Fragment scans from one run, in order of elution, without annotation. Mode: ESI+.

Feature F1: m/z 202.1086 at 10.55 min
79.0297   6; 93.0451   6; 120.0557   18; 134.0709   5; 161.0820   100; 162.0864   5; 179.0924   6; 202.1087   15

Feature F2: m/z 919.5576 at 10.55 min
420.2317   16; 452.2212   12; 475.2124   30; 477.2706   54; 491.2447   100; 492.2485   19; 503.2454   41; 504.2545   20; 505.2613   23; 506.2707   16; 507.2787   17; 515.2469   14; 518.2310   40; 519.2801   65; 520.2806   13; 521.2172   12; 531.2404   24; 535.2653   44; 549.2516   26; 563.2658   70; 564.2742   18; 651.2864   16

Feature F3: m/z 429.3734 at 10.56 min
57.0706   15; 71.0861   13; 81.0704   5; 85.1017   8; 95.0858   6; 149.0960   8; 163.1117   16; 164.0832   10; 165.0911   100; 166.0943   7; 175.1118   5; 177.0910   11; 191.1066   13; 205.1224   14; 219.1382   4

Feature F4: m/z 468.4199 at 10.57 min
57.0706   10; 60.0450   12; 67.0548   17; 69.0705   78; 81.0704   100; 83.0860   12; 84.0813   57; 93.0701   29; 95.0859   64; 107.0858   35; 109.1015   39; 119.0858   10; 121.1012   24; 123.1169   16; 135.1174   22; 137.1326   13; 147.1170   11; 149.1325   13; 150.1276   10; 152.1435   17; 450.4093   15; 468.4212   44

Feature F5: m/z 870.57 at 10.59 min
459.2180   15; 460.2252   6; 519.2392   7; 531.2397   4; 533.2556   100; 592.2688   35; 593.2766   61

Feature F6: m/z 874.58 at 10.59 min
69.0706   6; 81.0705   5; 95.0859   4; 121.1014   4; 459.2180   6; 460.2223   15; 461.2270   15; 462.2323   9; 479.2608   4; 493.2533   5; 520.2433   5; 521.2463   6; 533.2554   36; 534.2584   98; 535.2615   100; 536.2637   21; 592.2681   7; 593.2736   36; 594.2781   74; 595.2823   73; 596.2844   19

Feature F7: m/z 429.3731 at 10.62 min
57.0707   14; 69.0706   4; 71.0862   14; 81.0704   5; 85.1017   7; 95.0859   7; 109.1015   4; 149.0960   10; 163.1116   16; 164.0833   11; 165.0910   100; 166.0942   6; 175.1121   5; 177.0912   13; 191.1066   11; 205.1224   13; 219.1383   5; 311.2939   5

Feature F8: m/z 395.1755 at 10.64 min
98.0967   100; 182.1539   18; 311.1169   52; 312.1208   5

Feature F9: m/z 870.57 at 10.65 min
459.2176   15; 460.2244   6; 519.2388   8; 531.2393   4; 533.2548   100; 592.2680   35; 593.2758   61

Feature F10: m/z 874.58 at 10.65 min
69.0703   4; 459.2208   5; 460.2219   16; 461.2254   15; 462.2327   7; 493.2565   5; 520.2441   6; 521.2454   6; 533.2548   35; 534.2578   100; 535.2609   96; 536.2640   17; 592.2658   6; 593.2728   33; 594.2773   80; 595.2812   67; 596.2836   18

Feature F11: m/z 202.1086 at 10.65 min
79.0296   5; 93.0451   5; 120.0557   14; 121.0639   6; 134.0705   4; 161.0821   100; 162.0871   5; 179.0928   6; 202.1086   13

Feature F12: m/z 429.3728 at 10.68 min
57.0706   18; 69.0704   5; 71.0861   15; 81.0704   7; 85.1017   8; 95.0858   6; 149.0960   10; 163.1116   16; 164.0831   9; 165.0909   100; 166.0945   6; 175.1113   5; 177.0910   13; 191.1066   12; 205.1224   14; 219.1381   5; 311.2932   5

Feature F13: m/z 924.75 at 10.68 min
81.0703   6; 93.0708   4; 95.0863   5; 107.0858   4; 108.0550   3; 109.1013   5; 121.1016   3; 135.1171   4; 145.1011   3; 146.0946   3; 155.1522   3; 159.1164   3; 168.0957   2; 193.1200   3; 233.1501   4; 245.2782   3; 261.1846   7; 287.1979   4; 329.2448   6; 502.2344   3; 906.7404   5; 924.7510   100

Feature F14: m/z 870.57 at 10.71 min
459.2174   16; 460.2241   6; 519.2389   8; 533.2549   100; 592.2680   37; 593.2759   62

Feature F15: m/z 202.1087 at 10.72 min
79.0296   4; 93.0452   5; 120.0558   16; 161.0821   100; 162.0871   4; 179.0927   6; 202.1086   11

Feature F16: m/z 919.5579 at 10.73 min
460.2234   5; 476.2603   15; 477.2650   9; 485.2342   20; 486.2081   5; 503.2439   22; 504.2521   12; 513.2289   13; 515.2441   25; 516.2479   6; 531.2389   100; 532.2418   24; 541.2221   10; 559.2338   48; 560.2379   12; 591.2609   43; 592.2629   10; 599.2655   9; 627.2576   8; 659.2848   12

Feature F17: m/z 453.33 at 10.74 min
81.0703   5; 187.0364   49; 208.8828   18; 226.8926   26; 285.8150   20; 287.8306   11; 290.7968   9; 291.8039   21; 298.8232   9; 308.8070   64; 309.8141   11; 312.1332   5; 314.8175   9; 318.7917   100; 319.7966   9; 325.8110   26; 326.8168   17; 336.8019   84; 359.8162   10; 363.7891   13; 381.7998   13; 453.3312   19

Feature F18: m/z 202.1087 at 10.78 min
79.0293   6; 93.0450   6; 120.0556   15; 161.0820   100; 162.0867   7; 179.0926   5; 202.1092   13

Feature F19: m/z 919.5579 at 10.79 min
311.2946   6; 459.2175   8; 460.2242   6; 476.2572   27; 477.2612   7; 485.2352   21; 503.2440   33; 504.2513   17; 513.2269   15; 515.2441   32; 516.2458   6; 531.2390   100; 532.2428   22; 541.2238   11; 559.2336   51; 560.2358   9; 591.2598   49; 592.2624   10; 599.2623   8; 659.2902   11

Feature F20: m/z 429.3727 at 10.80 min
57.0706   17; 69.0705   4; 71.0861   12; 81.0704   7; 85.1015   7; 95.0859   7; 109.1013   5; 149.0959   8; 163.1117   16; 164.0831   10; 165.0909   100; 166.0938   5; 175.1118   6; 177.0910   11; 191.1064   12; 205.1222   15; 219.1382   5; 311.2943   7

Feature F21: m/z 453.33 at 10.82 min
187.0361   31; 208.8822   22; 226.8937   23; 280.8671   11; 285.8153   22; 287.8301   9; 291.8049   21; 298.8232   9; 307.8014   4; 308.8075   74; 309.8147   18; 314.8177   7; 318.7916   100; 319.7957   8; 325.8101   23; 326.8171   17; 336.8026   98; 343.8202   8; 359.8174   9; 363.7889   20; 381.7990   15; 453.3322   12

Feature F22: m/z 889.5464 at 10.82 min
69.0703   5; 83.0859   5; 487.2124   15; 489.2252   6; 505.2224   23; 506.2275   5; 515.2092   6; 517.2224   16; 523.2314   6; 533.2177   100; 534.2208   24; 551.2265   6; 561.2133   25; 562.2137   5; 593.2383   18; 611.2482   6

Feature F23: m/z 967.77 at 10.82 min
193.1192   5; 906.7222   11; 907.5784   4; 907.7507   100; 908.7539   40

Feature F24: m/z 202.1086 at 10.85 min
79.0294   5; 93.0450   5; 120.0557   14; 121.0640   4; 161.0820   100; 162.0875   5; 179.0921   5; 202.1090   13

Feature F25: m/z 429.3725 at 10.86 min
57.0705   17; 69.0704   5; 71.0860   15; 81.0703   7; 83.0857   4; 85.1015   7; 95.0859   7; 149.0958   11; 163.1114   16; 164.0832   9; 165.0907   100; 166.0943   6; 175.1117   5; 177.0907   11; 191.1064   10; 205.1219   14; 219.1372   5; 311.2939   6

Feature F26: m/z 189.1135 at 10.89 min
66.0344   22; 67.0295   13; 80.0498   11; 106.0529   5; 107.0606   84; 119.0855   9; 122.0710   10; 133.1008   5; 147.0662   15; 147.0788   10; 148.0867   100; 149.0820   30; 150.0898   11; 173.0819   4; 189.1130   55

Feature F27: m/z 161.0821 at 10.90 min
63.9715   10; 63.9752   8; 68.0500   17; 79.0295   24; 80.0374   17; 81.0452   5; 93.0451   27; 95.0607   8; 96.0447   7; 105.0700   9; 107.0604   6; 119.0604   7; 119.0857   10; 120.0557   73; 121.0637   54; 133.0636   5; 133.1011   6; 134.0713   19; 138.0662   8; 161.0820   100

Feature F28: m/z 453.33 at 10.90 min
187.0365   33; 208.8828   20; 226.8935   24; 269.8198   4; 280.8678   9; 285.8155   27; 287.8308   9; 290.7955   4; 291.8039   19; 307.7997   4; 308.8071   63; 309.8141   11; 314.8173   8; 318.7916   100; 325.8107   28; 326.8185   18; 336.8024   83; 343.8214   7; 359.8174   8; 363.7887   18; 381.7997   16; 453.3314   10

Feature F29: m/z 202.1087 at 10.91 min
79.0295   4; 93.0450   4; 120.0558   15; 121.0640   4; 161.0820   100; 162.0862   5; 179.0924   5; 202.1091   10

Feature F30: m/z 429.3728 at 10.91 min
57.0706   16; 69.0704   5; 71.0861   16; 81.0704   7; 83.0861   4; 85.1017   10; 95.0858   8; 149.0959   10; 163.1117   16; 164.0833   9; 165.0910   100; 166.0943   5; 175.1122   6; 177.0908   12; 191.1067   14; 205.1220   14; 219.1382   6; 311.2945   8

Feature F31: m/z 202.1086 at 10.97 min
79.0296   5; 93.0449   5; 120.0557   18; 121.0635   5; 134.0711   4; 161.0820   100; 162.0876   5; 179.0930   5; 202.1088   13

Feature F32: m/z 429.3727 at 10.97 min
57.0705   20; 69.0704   4; 71.0861   14; 81.0705   7; 85.1015   5; 95.0860   7; 149.0961   10; 163.1116   14; 164.0830   11; 165.0909   100; 166.0945   8; 175.1114   5; 177.0909   12; 191.1066   13; 205.1218   14; 311.2943   10

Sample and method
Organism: Euphorbiaceae
Acquired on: Q-Exactive Plus
Preparation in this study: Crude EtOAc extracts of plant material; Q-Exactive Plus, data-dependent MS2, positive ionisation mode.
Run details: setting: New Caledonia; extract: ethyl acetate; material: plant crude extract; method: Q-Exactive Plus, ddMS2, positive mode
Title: New Caledonian Euphorbiaceae part1
